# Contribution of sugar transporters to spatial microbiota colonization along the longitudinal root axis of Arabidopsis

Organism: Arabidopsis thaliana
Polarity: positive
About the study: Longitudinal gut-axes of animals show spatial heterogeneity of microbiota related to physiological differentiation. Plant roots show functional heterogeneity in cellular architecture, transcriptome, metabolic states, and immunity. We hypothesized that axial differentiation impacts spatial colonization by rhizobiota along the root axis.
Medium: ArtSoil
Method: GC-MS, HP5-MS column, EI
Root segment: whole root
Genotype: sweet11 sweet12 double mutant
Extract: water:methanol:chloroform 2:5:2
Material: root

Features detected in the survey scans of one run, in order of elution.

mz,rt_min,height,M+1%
228.1,9.91,7.9e3,19
154.1,9.91,6.5e3,-
142.1,9.93,3.7e3,-
174.1,9.95,6.7e3,-
156.1,9.98,3.1e3,-
238.0,9.98,2.5e3,-
337.1,9.99,4.4e3,27
181.1,9.99,3.7e3,17
261.1,9.99,8.4e3,24
158.1,9.99,5.1e3,-
129.0,9.99,4.1e3,-
233.1,9.99,2.7e3,-
443.2,9.99,1.7e4,48
191.0,9.99,8.1e3,-
133.0,9.99,6.3e3,-
205.0,9.99,5.9e3,-
339.0,9.99,5.6e3,30
445.1,9.99,5.3e3,36
323.0,9.99,3.9e3,-
250.9,9.99,3.5e3,-
265.0,9.99,3.3e3,-
248.9,9.99,3.2e3,-
192.9,9.99,2.9e3,22
204.0,9.99,2.8e3,-
189.0,9.99,2.7e3,-
97.0,10.00,2.9e3,-
239.1,10.00,5.6e3,23
254.1,10.00,4.3e3,30
71.1,10.03,7.8e3,-
72.1,10.03,1.1e4,-
114.1,10.03,7.3e3,-
111.1,10.03,5.6e3,-
143.1,10.03,5.2e3,-
128.1,10.03,5.1e3,-
219.0,10.03,2.6e3,-
145.1,10.04,1.3e4,-
174.0,10.05,3.0e3,-
213.0,10.05,2.5e3,-
220.1,10.07,1.1e4,-
102.0,10.07,2.7e3,-
154.1,10.07,6.1e3,-
129.0,10.08,7.2e3,-
159.0,10.08,3.8e3,-
221.0,10.08,3.7e3,-
83.0,10.08,2.7e3,-
104.0,10.08,9.0e3,-
141.1,10.08,5.4e3,-
61.0,10.08,4.4e3,-
217.0,10.10,2.5e3,-
70.0,10.13,3.1e3,-
71.1,10.13,6.6e3,-
143.0,10.13,2.8e3,-
97.0,10.14,2.8e3,-
103.0,10.14,1.1e4,15
219.1,10.15,5.5e3,-
85.1,10.16,6.7e3,-
99.1,10.16,3.2e3,-
114.1,10.17,5.0e3,-
373.1,10.20,1.9e4,31
299.0,10.20,2.8e3,24
83.0,10.21,2.6e3,-
129.1,10.21,3.6e3,-
61.0,10.21,3.4e3,-
74.0,10.22,1.3e4,-
131.0,10.22,1.1e4,-
202.0,10.22,6.6e3,22
144.0,10.22,6.6e3,-
100.0,10.22,6.4e3,-
72.1,10.22,5.3e3,-
70.1,10.22,4.8e3,-
128.0,10.22,3.5e3,-
245.0,10.22,1.9e4,22
234.1,10.22,1.0e4,22
220.1,10.22,6.5e3,25
146.0,10.22,5.9e3,-
262.0,10.22,5.4e3,24
159.1,10.22,5.0e3,-
132.0,10.22,4.1e3,-
244.0,10.22,2.8e3,-
102.0,10.24,3.3e3,-
218.1,10.24,6.4e3,21
228.0,10.27,4.1e3,18
211.0,10.27,3.2e3,18
189.1,10.29,4.1e3,-
290.1,10.29,1.0e4,26
86.0,10.29,5.9e3,-
133.0,10.29,5.6e3,-
100.0,10.29,4.9e3,-
185.1,10.33,2.5e3,-
257.0,10.33,3.6e3,-
142.1,10.37,3.2e3,-
129.1,10.38,3.8e3,-
159.0,10.38,2.7e3,-
201.1,10.40,3.0e3,-
205.1,10.40,3.0e3,25
257.1,10.44,5.6e3,-
142.0,10.45,4.5e3,-
84.1,10.45,2.8e3,-
85.1,10.46,6.1e3,-
243.1,10.46,2.0e4,24
209.0,10.48,3.3e3,22
156.0,10.49,2.9e3,-
129.0,10.51,3.2e3,-
229.1,10.51,9.7e3,20
117.0,10.51,7.7e3,-
132.0,10.51,3.6e3,-
218.1,10.53,9.3e3,24
142.0,10.54,3.4e3,-
71.1,10.56,1.0e4,-
85.1,10.56,8.1e3,-
99.1,10.56,3.5e3,-
113.1,10.56,2.7e3,-
70.0,10.56,3.3e3,-
224.0,10.57,9.7e3,20
283.1,10.57,6.5e3,23
337.1,10.57,3.8e3,34
352.1,10.57,2.6e3,28
83.0,10.57,2.6e3,-
129.0,10.58,6.5e3,-
157.0,10.58,5.0e3,19
211.0,10.59,3.1e3,23
252.0,10.60,9.1e3,26
209.0,10.60,3.6e3,-
98.0,10.60,3.3e3,-
100.0,10.60,3.0e3,-
128.0,10.60,8.0e3,-
243.1,10.60,4.5e3,-
115.0,10.60,3.8e3,-
141.1,10.60,3.5e3,-
169.0,10.60,2.5e3,-
97.0,10.63,2.5e3,-
350.1,10.64,3.5e3,34
142.0,10.65,2.5e3,-
255.1,10.72,7.5e3,23
71.1,10.72,1.8e4,-
72.1,10.72,1.4e4,-
262.1,10.77,3.2e3,27
103.0,10.77,1.2e4,-
173.1,10.77,9.1e3,-
172.0,10.77,7.9e3,-
139.1,10.77,7.6e3,16
191.0,10.77,6.6e3,19
201.0,10.77,2.7e3,-
89.0,10.77,2.6e3,-
128.0,10.77,2.5e3,-
133.0,10.78,7.6e3,-
229.1,10.78,7.3e3,23
100.0,10.78,3.6e3,-
179.0,10.79,1.0e4,19
211.0,10.79,9.4e3,18
253.0,10.79,3.3e3,27
136.0,10.79,2.8e3,-
85.1,10.82,6.9e3,-
142.0,10.82,4.9e3,-
206.1,10.82,4.6e3,-
283.1,10.83,3.4e3,30
337.1,10.83,2.6e3,23
262.1,10.87,9.1e3,-
172.1,10.87,5.7e3,-
89.0,10.87,3.3e3,-
173.0,10.87,8.6e3,21
105.0,10.87,2.7e3,-
103.0,10.88,1.0e4,-
399.9,10.89,2.7e3,-
326.9,10.89,1.5e4,36
341.0,10.89,1.0e4,31
416.1,10.89,6.1e3,-
399.0,10.89,5.5e3,-
504.1,10.89,5.4e3,-
415.1,10.90,1.3e4,-
503.2,10.90,9.5e3,-
417.1,10.90,3.9e3,-
505.1,10.90,3.3e3,48
271.0,10.90,8.9e3,25
98.1,10.91,8.0e3,-
200.0,10.91,3.5e3,-
71.1,10.91,1.8e4,-
85.1,10.91,1.5e4,13
70.1,10.91,6.6e3,-
113.1,10.91,5.5e3,-
143.0,10.92,1.6e4,19
99.1,10.92,8.2e3,-
129.0,10.92,7.6e3,-
222.1,10.92,5.3e3,-
61.0,10.92,3.6e3,12
83.0,10.92,3.0e3,-
350.1,10.92,2.6e3,29
306.1,10.92,2.0e4,-
319.1,10.92,1.7e4,30
221.1,10.92,1.7e4,-
72.1,10.92,1.6e4,-
116.0,10.92,7.6e3,-
203.0,10.92,6.8e3,-
115.0,10.92,4.5e3,-
204.1,10.92,4.4e3,-
163.0,10.92,4.2e3,-
155.1,10.92,3.8e3,-
260.0,10.92,3.7e3,28
151.0,10.92,3.7e3,19
223.0,10.92,2.5e3,-
305.1,10.93,1.1e4,-
205.0,10.93,3.8e3,-
84.1,10.94,9.3e3,-
209.0,10.95,4.3e3,20
243.1,10.96,2.6e3,-
99.1,10.99,5.2e3,-
97.1,10.99,5.2e3,-
123.1,10.99,3.1e3,-
67.0,10.99,2.6e3,-
85.1,11.01,4.2e3,-
200.1,11.02,2.6e3,-
174.1,11.02,2.0e4,22
146.0,11.02,3.7e3,-
86.0,11.02,3.3e3,-
88.1,11.02,3.4e3,-
145.0,11.02,2.6e3,-
116.0,11.03,2.3e4,-
103.0,11.03,8.8e3,12
161.1,11.03,8.7e3,21
101.0,11.03,7.4e3,-
201.1,11.03,4.4e3,19
102.0,11.03,2.6e3,-
100.1,11.03,2.1e4,-
128.0,11.03,1.4e4,-
129.0,11.03,4.0e3,-
111.0,11.03,3.1e3,-
143.0,11.03,2.6e3,-
227.1,11.04,2.8e3,-
87.0,11.05,4.8e3,-
221.0,11.06,5.4e3,24
341.0,11.06,2.6e3,-
67.0,11.10,2.7e3,-
127.1,11.11,1.7e4,-
113.1,11.11,7.2e3,-
173.1,11.11,6.4e3,-
116.0,11.11,4.5e3,-
115.0,11.11,3.5e3,-
137.0,11.11,3.2e3,-
81.0,11.11,2.9e3,-
110.0,11.11,2.8e3,-
93.0,11.11,2.5e3,-
231.1,11.11,2.1e4,17
213.1,11.11,2.0e4,-
125.1,11.11,2.0e4,-
111.1,11.11,1.9e4,15
129.0,11.11,1.4e4,-
229.1,11.11,1.3e4,20
109.1,11.11,1.1e4,-
96.1,11.11,9.0e3,-
132.0,11.11,7.4e3,-
72.1,11.11,6.7e3,-
201.1,11.11,6.7e3,22
214.1,11.11,6.2e3,-
95.1,11.11,5.5e3,-
121.1,11.11,5.4e3,-
70.0,11.11,5.2e3,-
71.0,11.11,5.0e3,-
185.0,11.11,4.1e3,-
172.0,11.11,3.4e3,-
128.1,11.11,3.0e3,-
101.0,11.11,2.9e3,-
171.0,11.11,2.8e3,-
87.0,11.11,4.6e3,-
61.0,11.11,2.9e3,-
208.0,11.12,5.9e3,-
191.0,11.13,6.6e3,-
174.1,11.15,2.1e4,21
142.1,11.15,6.6e3,-
102.0,11.15,2.6e3,-
289.2,11.15,2.5e3,-
146.1,11.15,3.1e3,-
267.0,11.15,4.5e3,-
349.1,11.16,3.0e3,23
369.1,11.16,3.3e3,32
217.1,11.17,4.9e3,-
205.0,11.17,4.0e3,-
221.1,11.18,6.4e3,-
341.0,11.18,3.1e3,30
293.1,11.23,1.0e4,30
250.1,11.23,5.6e3,23
317.1,11.23,3.1e3,-
348.1,11.23,4.7e3,-
160.0,11.24,5.3e3,-
163.1,11.24,1.4e4,21
172.1,11.24,1.1e4,-
349.1,11.24,1.1e4,31
190.1,11.24,9.9e3,-
244.1,11.24,8.4e3,-
221.0,11.24,7.1e3,-
143.0,11.24,6.0e3,-
191.0,11.24,5.4e3,-
144.0,11.24,4.5e3,-
292.1,11.25,1.8e4,-
334.1,11.25,1.7e4,28
189.1,11.25,1.6e4,-
142.0,11.25,1.2e4,-
103.0,11.25,9.5e3,-
132.0,11.25,9.4e3,-
205.0,11.25,6.4e3,-
135.0,11.25,4.6e3,-
98.0,11.25,4.6e3,-
114.0,11.25,4.0e3,-
246.0,11.25,4.0e3,-
262.1,11.25,2.9e3,-
72.1,11.25,1.6e4,-
70.1,11.25,1.1e4,-
115.1,11.25,8.4e3,-
245.0,11.25,8.4e3,-
131.0,11.25,2.0e4,-
99.1,11.25,5.8e3,-
105.0,11.25,2.7e3,-
71.1,11.26,5.8e3,-
215.0,11.26,3.0e3,-
121.5,11.26,2.3e4,-
140.0,11.26,1.8e4,-
66.0,11.26,8.4e3,-
93.5,11.26,5.8e3,-
154.0,11.27,1.1e4,-
214.1,11.27,9.8e3,-
228.1,11.27,8.0e3,-
112.0,11.27,7.5e3,-
273.1,11.27,6.8e3,-
141.0,11.27,6.2e3,-
67.0,11.27,4.7e3,-
107.7,11.27,4.6e3,-
229.1,11.27,3.2e3,-
86.1,11.27,7.2e3,-
93.8,11.27,5.8e3,-
113.0,11.27,4.8e3,-
96.1,11.27,1.3e4,-
82.1,11.27,4.6e3,-
97.0,11.27,4.2e3,-
80.0,11.27,3.0e3,-
81.0,11.27,2.7e3,-
283.1,11.27,2.5e3,-
61.0,11.28,1.1e4,-
171.1,11.28,5.7e3,-
237.1,11.28,3.6e3,-
110.0,11.28,3.2e3,-
124.0,11.28,3.0e3,-
159.0,11.28,7.5e3,-
83.1,11.28,6.3e3,-
170.0,11.28,2.9e3,-
185.0,11.28,2.5e3,-
254.0,11.28,2.5e3,-
240.0,11.28,2.5e3,-
186.0,11.28,2.1e4,15
276.1,11.28,2.1e4,24
248.1,11.28,6.7e3,22
173.1,11.29,5.8e3,-
201.0,11.29,5.6e3,-
133.0,11.32,2.2e4,-
130.0,11.32,2.2e4,-
144.7,11.32,1.1e4,-
117.0,11.32,1.1e4,-
219.1,11.32,6.9e3,-
116.0,11.32,6.1e3,-
68.0,11.32,6.0e3,-
128.0,11.32,4.7e3,-
112.0,11.32,3.5e3,-
200.0,11.32,2.8e3,-
161.0,11.32,2.5e3,-
142.0,11.33,2.4e4,-
131.1,11.33,2.0e4,-
146.1,11.33,1.3e4,-
144.2,11.33,1.3e4,-
247.1,11.33,1.1e4,-
214.1,11.33,1.1e4,24
114.0,11.33,8.0e3,-
129.0,11.33,8.0e3,-
132.0,11.33,6.2e3,-
115.0,11.33,6.0e3,-
101.0,11.33,5.9e3,-
102.0,11.33,5.3e3,-
221.1,11.33,3.6e3,-
119.0,11.33,3.6e3,-
288.1,11.33,3.2e3,-
204.0,11.33,3.2e3,-
118.0,11.33,2.5e3,-
187.0,11.33,2.9e3,-
205.0,11.33,2.5e3,-
71.1,11.35,6.7e3,-
299.0,11.36,3.9e3,27
95.0,11.38,3.7e3,-
231.1,11.38,1.9e4,21
213.1,11.38,1.5e4,23
132.0,11.38,6.9e3,-
144.0,11.38,4.9e3,-
185.0,11.38,2.5e3,-
159.0,11.39,1.9e4,15
83.0,11.39,1.7e4,-
111.1,11.39,1.2e4,-
115.1,11.39,1.2e4,-
143.0,11.39,1.0e4,-
216.1,11.39,8.6e3,-
109.1,11.39,7.7e3,-
252.0,11.39,6.9e3,27
215.1,11.39,6.0e3,-
113.1,11.39,3.7e3,-
211.0,11.39,3.3e3,-
